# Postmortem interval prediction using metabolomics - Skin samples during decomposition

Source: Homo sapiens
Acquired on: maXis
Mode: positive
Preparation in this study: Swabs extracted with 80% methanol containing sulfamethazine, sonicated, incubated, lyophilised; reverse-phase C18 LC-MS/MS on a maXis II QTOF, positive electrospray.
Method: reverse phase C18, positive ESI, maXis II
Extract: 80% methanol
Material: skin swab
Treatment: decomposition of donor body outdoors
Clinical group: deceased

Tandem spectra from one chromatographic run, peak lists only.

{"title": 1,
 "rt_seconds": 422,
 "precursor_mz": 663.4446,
 "mzs": [195.0973, 247.1275, 248.1152, 251.1243, 261.1041, 267.1205, 277.2146, 317.2056, 318.2110, 319.2164, 333.2139, 335.2096, 337.1047, 349.1961, 350.1926, 351.2120, 365.1290, 367.2093, 491.2832, 491.3435, 492.3526, 661.4238],
 "intensities": [69, 100, 19, 69, 13, 25, 11, 19, 21, 15, 12, 21, 45, 12, 18, 17, 11, 16, 11, 22, 13, 27]}

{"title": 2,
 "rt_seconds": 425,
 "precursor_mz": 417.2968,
 "mzs": [129.0929, 149.1307, 163.0308, 175.1116, 181.0416, 205.1194, 213.1232, 223.1005, 247.1315, 261.1434, 281.1932, 302.1869, 302.2382, 304.2032, 331.2516, 371.3059, 381.3055, 399.2930, 400.2827, 402.3329, 415.2640, 417.2989],
 "intensities": [4, 4, 4, 6, 7, 9, 5, 4, 6, 4, 5, 5, 4, 15, 5, 4, 4, 7, 6, 4, 6, 100]}

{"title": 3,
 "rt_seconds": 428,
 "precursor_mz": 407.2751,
 "mzs": [91.0537, 167.0408, 167.0771, 187.1469, 233.0840, 261.2218, 275.2156, 277.2123, 281.1669, 295.1855, 296.1990, 303.2255, 304.2356, 335.2594, 351.2405, 361.2782, 387.3153, 389.2661, 389.3062, 405.1016, 405.2770, 407.2773],
 "intensities": [15, 12, 54, 15, 15, 13, 13, 17, 19, 36, 18, 37, 18, 13, 13, 15, 12, 15, 16, 13, 64, 100]}

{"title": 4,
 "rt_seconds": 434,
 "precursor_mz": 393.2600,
 "mzs": [149.1449, 155.0685, 158.0858, 165.0947, 173.1270, 182.1828, 195.1245, 205.1553, 211.1928, 212.1423, 219.2230, 224.1767, 278.2223, 293.2006, 294.2309, 311.2378, 318.2368, 335.2217, 375.2837, 377.2864, 391.2841, 393.2614],
 "intensities": [2, 2, 4, 2, 3, 2, 4, 2, 2, 2, 3, 2, 2, 2, 3, 2, 2, 2, 2, 2, 10, 100]}

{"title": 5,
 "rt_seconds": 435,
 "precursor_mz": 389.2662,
 "mzs": [87.0320, 95.0844, 99.0789, 105.0731, 109.1027, 143.0784, 165.1573, 173.1266, 189.1109, 199.1371, 210.1330, 229.1371, 237.1133, 245.1697, 245.1870, 251.1725, 293.1992, 297.2127, 324.3289, 369.2036, 369.2309, 389.2638],
 "intensities": [3, 4, 5, 3, 5, 3, 4, 3, 6, 8, 4, 10, 4, 4, 4, 4, 4, 5, 4, 8, 9, 100]}

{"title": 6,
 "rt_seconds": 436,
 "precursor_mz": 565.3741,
 "mzs": [95.0883, 153.0845, 159.1062, 173.1194, 214.0525, 230.1486, 251.1272, 251.1989, 267.1521, 282.2554, 294.2196, 295.2309, 323.1117, 323.1486, 325.1578, 409.2360, 545.3720, 562.3543, 563.2845, 563.3587, 563.4070, 565.3731],
 "intensities": [11, 9, 13, 9, 13, 11, 23, 22, 10, 9, 9, 19, 11, 16, 10, 11, 19, 18, 10, 28, 18, 100]}

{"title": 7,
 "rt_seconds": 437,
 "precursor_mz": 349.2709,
 "mzs": [81.0159, 97.1079, 112.0866, 160.1178, 177.1327, 186.1257, 189.1580, 198.2161, 205.1574, 237.1177, 240.2355, 252.1668, 265.1138, 278.2177, 315.2401, 324.0991, 329.1661, 333.2796, 333.2997, 339.2062, 347.2322, 349.2744],
 "intensities": [4, 4, 4, 6, 4, 3, 3, 4, 4, 5, 3, 4, 5, 3, 4, 3, 4, 4, 4, 4, 7, 100]}

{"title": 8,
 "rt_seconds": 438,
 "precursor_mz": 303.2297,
 "mzs": [145.0842, 188.0837, 189.1158, 201.1610, 247.1615, 261.1347, 276.2328, 301.1402, 303.2334],
 "intensities": [10, 2, 6, 6, 4, 8, 9, 7, 100]}

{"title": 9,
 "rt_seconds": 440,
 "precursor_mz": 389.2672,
 "mzs": [109.0977, 119.0892, 130.0492, 140.1146, 170.1421, 173.1172, 174.0916, 178.1234, 189.1091, 201.0275, 233.0682, 236.2056, 280.1640, 292.2208, 292.2426, 294.2075, 306.1666, 345.2416, 351.1727, 370.3064, 387.2615, 389.2680],
 "intensities": [4, 3, 2, 3, 2, 2, 3, 2, 3, 2, 3, 2, 2, 3, 2, 3, 2, 2, 2, 2, 7, 100]}

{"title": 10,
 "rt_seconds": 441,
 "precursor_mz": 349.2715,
 "mzs": [122.0596, 147.0899, 149.0604, 164.0802, 175.1246, 179.1391, 193.1066, 221.1202, 229.1285, 234.1839, 235.1501, 237.1905, 275.2088, 276.1949, 298.9717, 319.2045, 329.2509, 331.2616, 332.2939, 347.2036, 347.2645, 349.2712],
 "intensities": [6, 5, 6, 3, 4, 6, 5, 7, 4, 4, 4, 5, 11, 4, 6, 5, 5, 5, 4, 4, 14, 100]}

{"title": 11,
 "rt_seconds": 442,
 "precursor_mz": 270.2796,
 "mzs": [114.1275, 137.0495, 140.9790, 141.0901, 205.0468, 206.8319, 251.1999, 252.1649],
 "intensities": [47, 32, 69, 58, 53, 29, 100, 18]}

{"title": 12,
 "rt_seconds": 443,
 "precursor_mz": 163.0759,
 "mzs": [91.0490, 163.0766],
 "intensities": [16, 100]}

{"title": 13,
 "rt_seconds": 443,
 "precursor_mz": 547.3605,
 "mzs": [165.0934, 170.1308, 172.1042, 177.0629, 189.1121, 233.0776, 239.0956, 247.1270, 258.1898, 265.0580, 313.2141, 337.1060, 338.1080, 339.1157, 359.2566, 491.3495, 544.3602, 544.3980, 545.3250, 545.3551, 545.3883, 547.3564],
 "intensities": [3, 3, 4, 3, 3, 9, 4, 3, 3, 3, 3, 23, 4, 4, 3, 2, 4, 4, 6, 5, 4, 100]}

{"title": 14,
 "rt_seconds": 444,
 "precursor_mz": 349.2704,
 "mzs": [119.0859, 135.1038, 141.0789, 151.0864, 151.1165, 152.0945, 163.1551, 203.1397, 233.1938, 252.1957, 259.1704, 259.1955, 274.1720, 275.1964, 277.1944, 293.2163, 309.2156, 311.2103, 333.2727, 347.2209, 347.2549, 349.2681],
 "intensities": [4, 6, 4, 3, 7, 4, 4, 4, 3, 5, 4, 5, 4, 3, 5, 3, 3, 5, 14, 5, 11, 100]}

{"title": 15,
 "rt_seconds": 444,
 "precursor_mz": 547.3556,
 "mzs": [179.1572, 189.1209, 193.1550, 201.1143, 233.0358, 233.0851, 234.1401, 264.2414, 276.2081, 290.2318, 296.2323, 319.2485, 337.1000, 338.1032, 345.2008, 373.2382, 375.0966, 528.3752, 530.4279, 544.4093, 545.3417, 547.3571],
 "intensities": [6, 4, 5, 4, 5, 9, 7, 4, 4, 5, 4, 4, 26, 11, 5, 4, 4, 7, 5, 5, 13, 100]}

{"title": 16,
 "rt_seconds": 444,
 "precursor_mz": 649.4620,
 "mzs": [195.0982, 207.0999, 221.1134, 225.1115, 234.1187, 235.1208, 247.1265, 249.1474, 251.1230, 277.2048, 281.1321, 282.1384, 293.2072, 319.2218, 321.2336, 335.2236, 336.2589, 337.1051, 338.1045, 351.2153, 647.4229, 647.4501],
 "intensities": [15, 25, 11, 6, 8, 7, 9, 10, 28, 6, 29, 10, 12, 12, 7, 10, 6, 100, 22, 20, 13, 12]}

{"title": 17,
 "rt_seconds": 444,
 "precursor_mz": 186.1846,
 "mzs": [116.1099, 124.1159, 131.0940, 167.1453, 177.1951],
 "intensities": [100, 90, 64, 74, 25]}

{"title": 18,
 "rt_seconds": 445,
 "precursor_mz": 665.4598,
 "mzs": [195.1004, 207.1006, 221.1157, 235.1356, 247.1227, 249.1450, 251.1230, 267.1236, 279.2333, 293.1963, 295.2265, 297.1338, 319.2334, 321.2447, 337.0998, 338.1062, 352.2169, 365.1345, 365.1837, 367.2083, 663.4423, 665.4560],
 "intensities": [35, 100, 23, 32, 32, 22, 66, 40, 22, 23, 35, 31, 41, 28, 53, 32, 23, 26, 30, 44, 44, 70]}

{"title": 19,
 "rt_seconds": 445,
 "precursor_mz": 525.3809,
 "mzs": [99.0783, 133.1029, 189.1083, 211.1341, 213.1532, 225.1117, 229.1036, 229.1376, 239.1238, 243.0817, 243.1250, 244.1255, 277.2104, 279.2251, 295.2305, 337.1038, 337.2764, 504.3436, 505.3488, 507.3592, 522.3669, 523.3652],
 "intensities": [24, 27, 36, 50, 26, 80, 31, 52, 20, 33, 100, 28, 26, 48, 27, 32, 40, 25, 27, 26, 26, 41]}

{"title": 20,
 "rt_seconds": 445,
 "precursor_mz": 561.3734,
 "mzs": [109.0640, 113.1298, 179.1881, 195.1376, 207.1343, 233.0849, 237.1479, 249.1431, 251.1246, 263.1809, 267.1485, 279.1588, 295.2420, 308.1500, 321.1378, 501.3545, 517.4056, 558.4080, 559.3195, 559.3458, 559.3905, 561.3704],
 "intensities": [16, 12, 15, 17, 28, 17, 12, 28, 28, 17, 44, 12, 14, 11, 14, 14, 13, 12, 15, 13, 11, 100]}

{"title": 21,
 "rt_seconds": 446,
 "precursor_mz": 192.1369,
 "mzs": [105.0698, 106.0539, 122.0836, 175.1087, 192.1388],
 "intensities": [22, 20, 24, 24, 100]}

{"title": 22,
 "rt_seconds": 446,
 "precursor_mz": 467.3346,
 "mzs": [86.1038, 99.0825, 101.1181, 111.0790, 154.0844, 154.1249, 155.1051, 157.1056, 188.1245, 189.1634, 265.2469, 277.2213, 278.2028, 279.2227, 293.2009, 295.2245, 296.2117, 336.2063, 417.3445, 448.3404, 465.2878, 465.3162],
 "intensities": [34, 58, 32, 35, 37, 80, 64, 34, 82, 29, 31, 100, 38, 39, 55, 29, 32, 36, 33, 29, 47, 46]}

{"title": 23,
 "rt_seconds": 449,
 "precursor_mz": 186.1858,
 "mzs": [91.0510, 116.1043, 149.0901, 167.0987, 167.1440, 168.1777, 169.0719, 186.1850],
 "intensities": [9, 7, 9, 9, 5, 12, 7, 100]}

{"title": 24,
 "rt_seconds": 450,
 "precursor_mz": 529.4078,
 "mzs": [171.0565, 190.1117, 193.1142, 194.1192, 211.0958, 211.1445, 215.1253, 229.1176, 229.1453, 230.1425, 231.1511, 233.0043, 241.1142, 252.1812, 293.1930, 296.2357, 323.2982, 324.2967, 493.3737, 495.4046, 509.4008, 511.3683],
 "intensities": [12, 11, 16, 13, 9, 9, 18, 10, 100, 23, 15, 12, 10, 13, 9, 10, 59, 14, 30, 17, 12, 17]}

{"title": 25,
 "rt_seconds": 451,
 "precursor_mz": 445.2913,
 "mzs": [88.1128, 129.0723, 143.1102, 167.0625, 201.1583, 212.1377, 253.1888, 257.1333, 301.2105, 301.2655, 302.2178, 303.2255, 398.2547, 427.3232, 443.2877, 443.3239, 443.3604, 445.2868],
 "intensities": [4, 3, 7, 6, 4, 4, 3, 5, 100, 3, 23, 6, 3, 4, 3, 7, 4, 45]}

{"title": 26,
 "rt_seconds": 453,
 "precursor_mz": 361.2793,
 "mzs": [104.9921, 105.0369, 106.0406, 123.0479, 155.1149, 157.1238, 163.0471, 163.0751, 164.0778, 193.1327, 215.1444, 221.1245, 258.2223, 261.0636, 282.1187, 303.2255, 325.3087, 343.1645, 346.4019, 347.2974, 359.0970, 359.2607],
 "intensities": [5, 81, 6, 100, 7, 8, 10, 47, 5, 4, 4, 6, 11, 5, 4, 5, 4, 5, 4, 4, 7, 29]}

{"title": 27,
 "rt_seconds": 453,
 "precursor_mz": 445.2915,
 "mzs": [112.0023, 115.0480, 129.0892, 136.1237, 140.1046, 167.0664, 185.0744, 187.1019, 189.1181, 233.0865, 259.1479, 301.2122, 302.2063, 302.2243, 303.2020, 317.1850, 319.2299, 335.2552, 359.2796, 427.2522, 429.3731, 443.3198],
 "intensities": [5, 5, 14, 5, 4, 8, 4, 7, 7, 7, 6, 100, 16, 13, 5, 4, 5, 4, 5, 4, 4, 8]}

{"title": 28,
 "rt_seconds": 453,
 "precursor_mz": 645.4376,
 "mzs": [169.0754, 207.1015, 221.1174, 222.1089, 237.1158, 249.0912, 250.1189, 263.1171, 275.2024, 279.1205, 279.2306, 295.2300, 317.1961, 319.2278, 333.2042, 334.1779, 334.2177, 335.2225, 347.2666, 349.1754, 350.2092, 645.4307],
 "intensities": [16, 36, 97, 15, 17, 16, 56, 38, 17, 24, 31, 22, 21, 31, 69, 23, 31, 45, 16, 18, 16, 100]}

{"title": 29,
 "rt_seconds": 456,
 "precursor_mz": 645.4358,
 "mzs": [195.0961, 207.0938, 208.1081, 221.1161, 237.1062, 247.1303, 250.1147, 251.1289, 319.2262, 321.2506, 333.1740, 333.2071, 334.2120, 335.2151, 349.1946, 350.2114, 351.2093, 366.2108, 367.1851, 643.4031, 643.4247, 645.4294],
 "intensities": [22, 13, 19, 54, 20, 22, 42, 16, 19, 11, 18, 38, 24, 29, 9, 12, 25, 11, 10, 13, 13, 100]}

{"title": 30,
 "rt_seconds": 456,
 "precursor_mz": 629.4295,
 "mzs": [155.1117, 163.1099, 186.0915, 243.1617, 253.1095, 295.2282, 297.2434, 317.2158, 319.2168, 331.1699, 332.1935, 333.2052, 334.2073, 335.2189, 336.2127, 337.1052, 351.2033, 614.4426, 626.4110, 627.3547, 627.4168, 627.4871],
 "intensities": [12, 11, 12, 14, 11, 12, 16, 21, 18, 18, 14, 18, 17, 100, 22, 25, 12, 11, 17, 17, 78, 14]}

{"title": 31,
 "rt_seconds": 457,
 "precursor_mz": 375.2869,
 "mzs": [93.0409, 149.0617, 153.1259, 156.1483, 165.1570, 167.1081, 235.1584, 244.2128, 259.1721, 290.2022, 295.2582, 299.2497, 301.2187, 323.2790, 333.3161, 335.2500, 356.2360, 359.2158, 373.2627],
 "intensities": [33, 51, 35, 44, 22, 26, 37, 24, 33, 37, 20, 23, 39, 30, 27, 20, 26, 18, 100]}

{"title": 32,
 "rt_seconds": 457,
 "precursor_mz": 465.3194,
 "mzs": [97.0975, 155.1076, 171.1009, 189.0707, 221.1039, 223.0961, 242.0772, 275.2089, 277.2185, 295.1486, 295.2243, 296.2183, 315.2181, 349.1407, 349.2013, 350.1914, 363.2150, 447.2859, 448.2874, 463.2937, 463.3484, 465.3179],
 "intensities": [6, 7, 6, 5, 6, 12, 6, 7, 7, 8, 6, 6, 6, 8, 58, 9, 11, 5, 7, 9, 13, 100]}

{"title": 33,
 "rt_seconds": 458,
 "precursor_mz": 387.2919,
 "mzs": [105.0152, 105.0376, 106.0351, 107.0346, 123.0484, 124.0459],
 "intensities": [5, 75, 5, 3, 100, 5]}

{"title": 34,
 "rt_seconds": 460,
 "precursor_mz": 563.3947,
 "mzs": [207.1001, 207.1345, 237.1112, 239.1317, 247.1317, 249.1464, 251.1182, 251.1452, 267.1602, 277.2088, 289.1811, 298.1364, 306.1530, 318.2000, 321.2319, 517.3835, 518.4047, 561.2386, 561.3209, 561.3801, 561.4255, 563.3905],
 "intensities": [30, 99, 23, 31, 41, 27, 25, 29, 38, 32, 27, 32, 23, 44, 23, 84, 30, 25, 49, 58, 36, 100]}

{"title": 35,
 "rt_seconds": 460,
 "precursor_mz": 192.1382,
 "mzs": [105.0731, 122.0945, 166.1094, 192.1362],
 "intensities": [15, 10, 9, 100]}

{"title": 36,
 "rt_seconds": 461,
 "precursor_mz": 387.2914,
 "mzs": [101.0574, 105.0369, 107.0387, 123.0509, 125.0464, 129.0756, 130.0474, 134.1077, 145.1076, 148.0522, 175.0916, 179.0735, 187.1068, 187.1220, 189.1105, 191.1922, 213.1497, 229.1408, 246.1356, 277.1911, 277.2174, 385.1797],
 "intensities": [6, 49, 6, 100, 5, 5, 5, 4, 7, 4, 5, 5, 6, 5, 4, 5, 13, 5, 4, 4, 7, 4]}

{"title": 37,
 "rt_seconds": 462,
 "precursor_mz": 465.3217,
 "mzs": [93.0706, 167.0639, 181.0833, 223.0953, 265.1506, 277.2171, 296.2322, 301.2221, 309.1695, 319.2116, 335.1861, 336.1826, 359.2921, 360.2759, 431.3202, 447.3051, 448.3431, 462.2672, 462.3182, 463.2579, 463.3439, 465.3214],
 "intensities": [7, 9, 7, 9, 5, 7, 6, 5, 5, 6, 97, 12, 8, 5, 5, 8, 7, 5, 6, 6, 22, 100]}

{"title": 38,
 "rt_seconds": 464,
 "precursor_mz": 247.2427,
 "mzs": [93.0731, 109.0937, 121.0706, 124.0625, 124.0891, 135.1170, 148.0889, 175.1489, 189.1197, 190.1179, 230.1347, 231.1139, 247.2391],
 "intensities": [18, 23, 18, 28, 32, 15, 24, 19, 24, 15, 14, 4, 100]}

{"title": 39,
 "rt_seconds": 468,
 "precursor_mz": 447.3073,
 "mzs": [140.1183, 165.0534, 167.0674, 259.0191, 263.1949, 275.2030, 280.2327, 301.2220, 303.1179, 303.2296, 304.1759, 304.2293, 315.1033, 316.2275, 320.2331, 386.2924, 389.1765, 427.3516, 445.2004, 445.2396, 445.3369, 447.3072],
 "intensities": [2, 1, 6, 1, 2, 2, 2, 2, 2, 30, 1, 8, 2, 1, 3, 1, 2, 1, 2, 6, 3, 100]}

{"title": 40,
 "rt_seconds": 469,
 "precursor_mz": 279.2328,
 "mzs": [95.0811, 95.0970, 101.0965, 107.0852, 109.0984, 119.0866, 121.1072, 123.1208, 137.0832, 137.1296, 151.1467, 161.1351, 177.1154, 193.1346, 201.0482, 221.1908, 223.1698, 233.2321, 243.1906, 245.2269, 263.2330, 277.2129],
 "intensities": [81, 42, 49, 34, 57, 32, 48, 35, 34, 33, 81, 39, 53, 34, 36, 41, 61, 40, 33, 49, 54, 100]}

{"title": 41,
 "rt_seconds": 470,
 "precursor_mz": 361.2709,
 "mzs": [98.0705, 105.0231, 105.0393, 163.0414, 163.0745, 164.0811, 202.0424, 211.1596, 221.1232, 267.2749, 283.2536, 320.2403, 341.2859, 343.1374, 344.1400, 351.2108, 357.3909, 359.1350, 359.1820, 359.7102, 361.2734],
 "intensities": [6, 5, 5, 5, 31, 9, 4, 3, 3, 7, 2, 2, 8, 4, 4, 3, 2, 4, 4, 5, 100]}

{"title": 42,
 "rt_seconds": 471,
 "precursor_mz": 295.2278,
 "mzs": [105.0727, 107.0508, 109.1071, 111.0763, 135.1188, 137.0969, 137.1362, 151.1147, 161.1388, 169.1571, 179.1430, 188.1424, 234.1127, 249.1573, 249.1961, 251.2276, 275.2102, 276.1982, 277.2086, 278.2195, 279.2325, 293.2094],
 "intensities": [16, 17, 17, 13, 16, 14, 15, 28, 13, 12, 14, 15, 18, 16, 14, 12, 17, 14, 100, 17, 16, 23]}

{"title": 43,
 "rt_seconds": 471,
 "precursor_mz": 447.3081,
 "mzs": [135.0294, 155.0771, 179.0663, 185.0708, 203.1947, 217.1268, 221.2379, 241.0982, 246.1564, 278.2204, 303.0581, 303.2314, 304.2332, 327.1378, 348.1752, 361.2784, 371.2680, 433.2354, 445.1902, 445.2295, 445.3318, 447.3096],
 "intensities": [7, 11, 11, 5, 7, 5, 5, 5, 6, 5, 7, 100, 14, 6, 5, 9, 6, 7, 9, 37, 8, 74]}

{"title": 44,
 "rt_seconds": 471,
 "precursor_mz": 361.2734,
 "mzs": [105.0320, 109.1040, 163.0488, 163.0739, 174.0633, 224.1547, 229.1325, 247.2370, 267.2692, 327.2511, 341.2853, 343.1569, 343.1808, 359.2902, 361.2712],
 "intensities": [16, 16, 13, 86, 3, 10, 4, 10, 7, 11, 5, 10, 8, 12, 100]}

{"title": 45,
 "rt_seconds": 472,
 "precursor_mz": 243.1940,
 "mzs": [81.0662, 110.1023, 123.1090, 133.1029, 169.1254, 183.0940, 187.1361, 188.1415, 189.1062, 200.1990, 207.1433, 209.1550, 227.1445, 243.1966],
 "intensities": [14, 9, 24, 18, 24, 16, 100, 18, 10, 17, 14, 9, 19, 34]}

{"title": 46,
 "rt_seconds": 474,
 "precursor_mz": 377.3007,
 "mzs": [83.0510, 109.0990, 126.0968, 162.0465, 168.0697, 170.9886, 181.0517, 213.0223, 235.0937, 248.0586, 259.1773, 283.1781, 297.2360, 315.2897, 316.2946, 334.0674, 343.1902, 347.1851, 360.3163, 374.9292, 375.2897, 377.3028],
 "intensities": [2, 2, 2, 1, 2, 1, 2, 2, 1, 2, 2, 1, 2, 2, 1, 1, 1, 2, 1, 1, 16, 100]}

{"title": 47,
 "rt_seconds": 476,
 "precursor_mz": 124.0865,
 "mzs": [107.0585, 124.0882],
 "intensities": [6, 100]}

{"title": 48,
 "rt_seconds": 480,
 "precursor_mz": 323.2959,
 "mzs": [107.0808, 137.1304, 153.1296, 157.1264, 158.1055, 163.1483, 177.1385, 177.1735, 181.1610, 207.1588, 214.1735, 223.1444, 226.0808, 247.2278, 251.1643, 263.1276, 265.2585, 277.2253, 283.2697, 287.1741, 321.1925, 323.2966],
 "intensities": [13, 18, 12, 11, 14, 12, 11, 10, 15, 16, 12, 11, 10, 14, 14, 12, 30, 17, 29, 13, 13, 100]}

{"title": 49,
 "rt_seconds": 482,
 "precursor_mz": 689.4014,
 "mzs": [337.1047, 338.1074, 375.2871, 376.2850, 687.4850],
 "intensities": [100, 21, 42, 5, 4]}

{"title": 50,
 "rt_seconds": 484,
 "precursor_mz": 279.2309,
 "mzs": [93.0564, 93.0663, 95.0843, 119.0882, 123.0888, 123.1197, 124.1108, 136.1075, 138.0897, 138.1344, 153.1214, 168.0832, 177.1621, 180.1441, 181.1204, 187.1517, 194.1291, 223.1728, 233.1905, 243.1999, 277.1168, 277.2210],
 "intensities": [51, 44, 100, 52, 40, 49, 45, 54, 54, 58, 66, 58, 71, 51, 41, 53, 50, 47, 50, 51, 43, 70]}

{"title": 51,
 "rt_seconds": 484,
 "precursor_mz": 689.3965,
 "mzs": [291.2088, 336.9986, 337.1034, 338.1057, 375.2863, 376.2894, 687.4706],
 "intensities": [3, 5, 100, 11, 24, 6, 8]}

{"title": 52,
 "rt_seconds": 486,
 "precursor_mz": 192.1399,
 "mzs": [105.0607, 105.0721, 122.0582, 122.0852, 157.0977, 192.1382],
 "intensities": [9, 8, 7, 8, 12, 100]}

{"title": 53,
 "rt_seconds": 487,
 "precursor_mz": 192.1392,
 "mzs": [105.0728, 110.0957, 122.1028, 192.1392],
 "intensities": [14, 20, 10, 100]}

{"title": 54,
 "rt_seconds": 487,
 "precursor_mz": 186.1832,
 "mzs": [106.9045, 116.0981, 150.9791, 161.9392, 161.9763, 167.0832, 179.9822],
 "intensities": [54, 100, 43, 46, 40, 62, 38]}

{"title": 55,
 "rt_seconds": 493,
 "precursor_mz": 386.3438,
 "mzs": [105.0747, 106.0278, 107.0746, 111.1167, 122.0959, 143.8868, 162.0367, 178.1071, 200.1587, 237.2258, 239.1928, 255.1955, 294.2134, 311.2546, 323.2286, 353.3084, 367.2336, 368.3301, 377.9638, 386.3481],
 "intensities": [11, 7, 11, 14, 6, 10, 3, 10, 9, 10, 10, 9, 6, 8, 7, 2, 10, 10, 6, 100]}

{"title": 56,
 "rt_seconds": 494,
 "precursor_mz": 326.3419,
 "mzs": [183.1843, 184.1320, 187.1515, 195.1102, 211.1123, 231.1211, 239.2022, 256.2197, 256.2658, 265.2632, 267.2493, 267.2755, 284.2852, 303.2590, 309.2108, 322.0494, 324.2480, 326.3371],
 "intensities": [12, 10, 13, 16, 9, 12, 11, 10, 16, 20, 9, 24, 11, 9, 9, 4, 15, 100]}

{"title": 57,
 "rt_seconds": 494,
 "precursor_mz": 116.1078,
 "mzs": [115.1008, 116.1071],
 "intensities": [16, 100]}

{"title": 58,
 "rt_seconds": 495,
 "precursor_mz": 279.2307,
 "mzs": [81.0668, 92.0595, 95.0634, 95.0836, 107.0752, 113.0962, 123.1111, 151.1050, 163.1443, 173.1328, 177.1237, 181.1202, 183.1361, 199.1814, 217.1556, 224.1693, 233.2334, 245.2319, 259.1942, 261.2017, 261.2436, 277.2134],
 "intensities": [71, 69, 83, 73, 54, 59, 71, 87, 82, 60, 100, 61, 46, 67, 47, 89, 94, 59, 42, 53, 51, 67]}

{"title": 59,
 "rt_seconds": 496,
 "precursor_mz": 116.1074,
 "mzs": [86.0660, 88.0777, 116.1071],
 "intensities": [9, 21, 100]}

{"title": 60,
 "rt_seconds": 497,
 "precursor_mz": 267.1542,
 "mzs": [127.1146, 209.1232, 231.1661, 240.1885, 265.2327, 265.2643],
 "intensities": [55, 80, 78, 100, 47, 91]}
